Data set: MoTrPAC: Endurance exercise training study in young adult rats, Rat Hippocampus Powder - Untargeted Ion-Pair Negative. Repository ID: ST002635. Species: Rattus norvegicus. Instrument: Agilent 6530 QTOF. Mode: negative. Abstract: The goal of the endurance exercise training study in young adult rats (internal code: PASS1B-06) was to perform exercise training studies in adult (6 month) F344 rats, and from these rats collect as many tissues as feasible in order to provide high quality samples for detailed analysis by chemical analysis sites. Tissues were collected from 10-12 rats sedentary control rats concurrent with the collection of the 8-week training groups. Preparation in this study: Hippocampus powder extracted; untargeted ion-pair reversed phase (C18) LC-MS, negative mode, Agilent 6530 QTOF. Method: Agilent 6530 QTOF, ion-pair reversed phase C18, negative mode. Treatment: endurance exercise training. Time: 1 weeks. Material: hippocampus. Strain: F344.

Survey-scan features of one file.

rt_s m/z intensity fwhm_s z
122 574.993 1.4e3 10 -
122 432.971 1.3e3 6 -
122 508.943 1.2e3 9 -
122 391.022 1.2e3 7 -
122 430.972 1.2e3 9 -
123 293.052 3.4e3 8 -
123 479.005 2.3e3 11 -
123 533.045 2.1e3 7 -
123 332.976 2.0e3 8 -
123 250.972 2.0e3 9 -
123 609.060 1.7e3 6 -
123 410.955 1.2e3 10 -
124 556.972 2.7e3 19 -
124 234.974 2.5e3 12 -
124 463.014 2.4e3 20 -
124 375.022 2.4e3 12 -
124 220.009 2.3e3 10 -
124 374.992 2.1e3 14 -
124 539.007 2.0e3 15 -
124 321.019 1.9e3 10 -
124 408.961 1.9e3 7 -
124 473.024 1.9e3 8 -
124 638.974 1.5e3 18 -
124 621.004 1.4e3 21 -
124 592.936 1.3e3 18 -
124 472.988 1.3e3 9 -
124 654.962 1.2e3 5 -
125 496.976 2.4e3 11 -
125 538.999 1.9e3 8 -
125 381.010 1.8e3 20 -
125 315.003 1.8e3 11 -
125 217.033 1.2e3 10 -
128 338.056 1.2e3 9 -
129 420.059 1.8e3 13 -
129 442.041 1.6e3 11 -
129 338.086 1.3e3 6 -
130 405.105 1.4e3 8 -
130 573.136 1.2e3 10 -
130 288.106 1.1e3 7 -
132 486.222 3.4e3 8 -
132 530.186 2.8e3 7 -
132 415.148 2.2e3 10 -
132 383.123 2.1e3 6 -
132 522.150 1.2e3 9 -
132 617.116 1.2e3 7 -
133 409.130 3.4e3 9 -
133 480.203 2.6e3 7 -
133 562.206 1.9e3 10 -
133 612.191 1.8e3 7 -
133 580.170 1.5e3 8 -
133 683.261 1.5e3 8 -
133 650.229 1.2e3 5 -
134 333.143 3.4e3 8 -
134 491.133 2.5e3 11 -
134 470.055 2.2e3 24 -
134 568.224 1.9e3 9 -
134 376.098 1.8e3 24 -
134 536.209 1.8e3 9 -
134 325.042 1.7e3 8 -
134 633.276 1.6e3 4 -
134 250.952 1.5e3 9 -
134 611.178 1.5e3 15 -
134 644.209 1.4e3 7 -
134 497.152 1.4e3 10 -
134 509.104 1.3e3 6 -
134 473.062 1.2e3 8 -
134 548.157 1.2e3 6 -
134 673.113 1.2e3 8 -
135 215.065 1.9e3 15 -
135 304.103 1.3e3 6 -
136 616.092 1.5e3 11 -
136 513.114 1.3e3 12 -
136 502.052 1.1e3 7 -
136 633.138 1.1e3 7 -
137 446.065 1.5e3 23 -
137 540.106 1.4e3 11 -
138 705.133 1.7e3 19 -
138 143.992 1.2e3 6 -
138 562.991 1.1e3 5 -
139 628.042 2.2e3 24 -
139 552.059 1.9e3 30 -
139 550.060 1.3e3 13 -
140 452.083 3.6e3 26 -
140 370.080 3.2e3 24 -
140 546.042 2.1e3 27 1
140 699.116 2.1e3 18 -
140 610.068 1.4e3 8 -
141 130.944 4.7e3 23 -
141 594.231 3.5e3 10 -
141 212.091 3.2e3 20 -
141 600.250 3.0e3 10 -
141 424.137 2.9e3 6 -
141 694.201 1.8e3 10 -
141 388.052 1.6e3 25 -
141 442.157 1.5e3 8 -
141 535.106 1.4e3 14 -
141 687.159 1.4e3 18 -
141 499.070 1.4e3 10 -
141 464.038 1.4e3 25 -
142 447.172 4.2e3 10 -
142 523.157 3.5e3 21 -
142 530.198 2.6e3 9 -
142 541.129 2.4e3 16 -
142 114.935 1.9e3 9 -
142 618.222 1.8e3 8 -
142 517.138 1.7e3 22 -
142 588.108 1.7e3 7 -
142 417.073 1.7e3 11 -
142 688.187 1.6e3 7 -
142 665.155 1.5e3 11 -
142 742.397 1.4e3 6 -
142 784.297 1.3e3 6 -
142 776.206 1.3e3 17 -
142 152.034 1.3e3 8 -
142 612.051 1.3e3 7 -
142 614.198 1.2e3 5 -
142 663.148 1.2e3 9 -
142 629.152 1.2e3 18 -
142 652.149 1.2e3 5 -
142 484.162 1.1e3 12 -
143 512.227 4.8e3 9 1
143 130.088 4.5e3 9 -
143 518.246 4.3e3 10 1
143 430.076 4.2e3 12 -
143 589.320 4.1e3 6 -
143 583.301 4.0e3 6 -
143 289.184 3.8e3 9 -
143 665.303 3.4e3 7 -
143 442.262 3.4e3 7 -
143 612.202 2.7e3 7 -
143 601.271 2.7e3 5 -
143 459.126 2.4e3 12 -
143 720.265 2.3e3 8 -
143 683.275 2.2e3 6 -
143 676.232 2.1e3 12 -
143 595.338 2.1e3 6 -
143 645.169 2.0e3 10 1
143 718.257 2.0e3 6 -
143 617.112 1.8e3 15 -
143 753.326 1.5e3 6 -
143 765.279 1.5e3 6 -
143 619.115 1.5e3 8 -
143 670.214 1.5e3 10 -
143 867.321 1.4e3 7 -
143 423.082 1.4e3 9 -
143 651.188 1.4e3 5 -
143 599.141 1.4e3 25 -
143 453.194 1.3e3 6 -
143 450.193 1.3e3 4 -
143 124.008 1.3e3 17 -
143 606.176 1.3e3 8 -
143 528.200 1.2e3 6 -
144 365.169 5.1e3 8 -
144 441.153 4.5e3 12 -
144 702.292 4.2e3 7 1
144 696.275 4.0e3 8 1
144 567.190 2.7e3 9 -
144 529.175 2.3e3 21 -
144 559.164 2.2e3 8 -
144 448.195 2.2e3 5 -
144 671.323 2.1e3 9 -
144 796.248 2.0e3 7 -
144 524.265 1.9e3 8 -
144 536.219 1.9e3 7 -
144 100.934 1.7e3 18 -
144 829.217 1.7e3 6 -
144 454.218 1.6e3 5 -
144 689.293 1.6e3 5 -
144 465.146 1.6e3 16 -
144 640.166 1.5e3 6 -
144 461.121 1.5e3 4 -
144 747.307 1.5e3 6 -
144 855.370 1.5e3 5 -
144 569.189 1.4e3 6 -
144 607.291 1.4e3 5 -
144 588.210 1.4e3 7 -
144 683.121 1.2e3 8 -
144 707.123 1.1e3 11 -
145 625.202 4.8e3 11 1
145 402.159 4.7e3 10 -
145 643.173 3.7e3 10 -
145 558.165 3.5e3 9 -
145 714.247 3.4e3 9 1
145 487.090 3.1e3 7 -
145 565.183 3.1e3 9 1
145 555.234 3.0e3 8 -
145 564.182 2.8e3 8 -
145 543.198 2.6e3 9 -
145 494.110 2.6e3 15 -
145 490.099 2.6e3 8 -
145 377.122 2.6e3 8 -
145 701.092 2.5e3 10 -
145 647.181 2.4e3 13 -
145 778.277 2.0e3 8 -
145 623.132 1.9e3 21 -
145 849.351 1.9e3 6 -
145 815.268 1.8e3 7 -
145 379.173 1.7e3 10 -
145 649.192 1.7e3 8 -
145 980.293 1.5e3 6 -
